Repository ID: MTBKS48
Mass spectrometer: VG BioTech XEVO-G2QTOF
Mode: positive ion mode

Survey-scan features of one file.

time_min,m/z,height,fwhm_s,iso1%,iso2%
0.65,186.960,6.2e2,1,-,-
0.66,143.959,3.9e2,2,-,-
0.67,186.957,7.9e2,2,-,-
0.68,146.166,9.3e2,2,-,-
0.68,186.954,5.8e2,1,-,-
0.69,135.000,3.6e2,1,-,-
0.71,214.918,3.9e2,0,-,-
0.71,134.000,7.8e2,3,-,-
0.71,153.033,8.6e2,4,-,-
0.71,183.967,7.4e2,1,-,-
0.71,152.037,1.0e3,3,-,-
0.71,268.948,6.2e2,2,-,-
0.71,151.950,5.8e2,3,-,-
0.72,149.953,1.0e3,3,-,-
0.72,214.916,8.4e2,1,-,-
0.72,244.912,4.1e2,1,-,-
0.72,157.018,3.9e2,1,-,-
0.72,167.014,3.6e2,0,-,-
0.72,218.984,9.2e2,1,24,-
0.72,225.988,8.5e2,2,-,-
0.72,116.986,5.1e2,1,-,-
0.72,270.947,4.5e2,1,-,-
0.72,68.983,4.4e2,2,-,-
0.72,224.991,7.6e2,0,-,-
0.72,222.908,7.5e2,2,-,-
0.72,84.960,6.4e2,1,-,-
0.72,384.927,4.0e2,1,-,-
0.72,382.931,4.0e2,2,-,-
0.72,242.915,6.4e2,3,-,-
0.72,218.948,3.8e2,1,-,-
0.72,217.956,3.7e2,1,-,-
0.72,105.003,8.3e2,4,-,-
0.72,130.965,6.5e2,2,-,-
0.72,115.989,5.2e2,2,-,-
0.72,426.904,3.7e2,1,-,-
0.72,312.922,6.4e2,3,28,28
0.72,224.903,4.0e2,2,-,-
0.73,184.962,1.0e3,3,-,-
0.73,134.997,8.3e2,3,-,-
0.73,153.950,5.0e2,3,-,-
0.73,239.966,4.5e2,2,-,-
0.73,232.924,4.0e2,3,-,-
0.73,410.923,3.6e2,1,-,-
0.73,384.931,4.7e2,1,-,-
0.73,265.928,4.1e2,1,-,-
0.73,132.133,7.8e2,1,-,-
0.74,214.918,7.5e2,2,-,-
0.74,218.990,3.7e2,1,-,-
0.74,84.961,4.0e2,1,-,-
0.74,132.130,6.3e2,1,-,-
0.75,225.984,5.0e2,1,-,-
0.75,323.166,7.2e2,1,-,-
0.75,184.960,3.9e2,0,-,-
0.76,369.169,5.4e2,1,-,-
0.76,225.991,3.5e2,2,-,-
0.76,202.969,4.8e2,1,-,-
0.76,214.915,4.1e2,1,-,-
0.76,116.071,9.4e2,1,-,-
0.76,198.944,5.3e2,1,-,-
0.77,132.132,1.0e3,3,-,-
0.77,420.965,5.9e2,1,-,-
0.77,189.166,4.2e2,1,-,-
0.77,156.076,6.2e2,2,-,-
0.77,390.946,3.9e2,0,-,-
0.77,238.906,3.9e2,1,-,-
0.77,164.074,4.7e2,2,-,-
0.78,488.788,9.1e2,2,-,-
0.78,404.829,6.2e2,2,-,-
0.78,321.865,5.5e2,1,-,-
0.78,572.753,4.7e2,1,-,-
0.78,642.840,3.9e2,1,-,-
0.78,490.791,3.6e2,1,-,-
0.78,710.666,3.9e2,1,-,-
0.78,376.931,4.4e2,3,-,-
0.78,156.079,5.3e2,1,-,-
0.78,225.023,3.8e2,1,-,-
0.79,642.816,3.5e2,1,-,-
0.79,209.010,1.0e3,2,-,-
0.79,236.910,5.9e2,1,-,-
0.79,1048.519,4.1e2,1,-,-
0.79,878.602,4.0e2,1,-,-
0.79,306.988,6.4e2,2,-,-
0.79,642.829,6.1e2,1,-,-
0.79,1132.466,4.6e2,1,-,-
0.79,1298.376,4.1e2,1,52,-
0.79,964.527,6.3e2,1,-,-
0.79,204.870,4.2e2,1,-,-
0.80,962.540,8.5e2,2,-,-
0.80,1130.475,4.9e2,1,-,-
0.80,1214.422,4.9e2,1,-,-
0.80,444.794,3.5e2,2,-,-
0.80,546.742,7.1e2,1,-,-
0.80,210.884,6.5e2,2,-,-
0.80,528.761,6.3e2,1,-,-
0.80,1218.427,3.9e2,1,-,-
0.80,1048.489,9.7e2,1,28,-
0.80,376.813,8.1e2,2,-,-
0.80,190.913,5.7e2,2,-,-
0.80,642.839,5.0e2,1,-,-
0.80,1134.466,4.9e2,1,-,-
